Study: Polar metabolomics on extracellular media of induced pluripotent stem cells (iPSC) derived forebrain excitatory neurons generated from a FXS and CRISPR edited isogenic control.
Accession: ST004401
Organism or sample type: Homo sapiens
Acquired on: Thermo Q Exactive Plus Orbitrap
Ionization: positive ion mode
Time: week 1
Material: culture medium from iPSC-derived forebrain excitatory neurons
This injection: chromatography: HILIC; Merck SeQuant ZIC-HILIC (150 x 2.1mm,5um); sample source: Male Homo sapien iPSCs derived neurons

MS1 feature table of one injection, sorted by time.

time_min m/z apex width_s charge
12.11 132.056 1.9e4 16 -
12.13 74.102 2.8e4 23 -
12.13 227.102 2.6e4 25 -
12.13 238.144 2.0e4 9 -
12.13 123.058 1.5e4 12 -
12.16 195.974 6.8e4 79 -
12.16 135.077 2.9e4 104 -
12.16 242.175 2.6e4 13 -
12.16 203.107 2.1e4 26 -
12.16 116.127 1.9e4 19 -
12.16 123.007 1.8e4 12 -
12.18 234.918 3.9e4 76 -
12.18 203.956 3.6e4 73 -
12.18 260.912 3.4e4 70 -
12.18 274.057 2.5e4 48 -
12.18 209.165 2.2e4 12 -
12.18 261.946 2.0e4 9 -
12.21 124.041 1.5e5 15 -
12.21 202.108 3.1e4 128 -
12.21 159.100 2.9e4 97 -
12.21 154.948 2.4e4 52 -
12.21 172.146 2.1e4 9 -
12.21 126.128 2.1e4 12 -
12.21 198.124 2.1e4 9 -
12.21 118.045 1.6e4 10 -
12.23 192.102 2.9e4 129 -
12.23 194.940 2.3e4 28 -
12.26 120.972 8.6e4 74 -
12.26 136.950 8.2e4 74 -
12.26 226.936 4.6e4 70 -
12.26 103.055 3.0e4 95 -
12.26 276.974 2.7e4 12 -
12.26 185.128 2.5e4 30 -
12.26 311.269 2.2e4 13 -
12.26 241.180 2.1e4 15 -
12.26 260.880 1.9e4 25 -
12.28 114.092 4.6e5 60 -
12.28 186.944 1.2e5 77 -
12.28 202.922 1.1e5 76 -
12.28 195.138 2.4e4 26 -
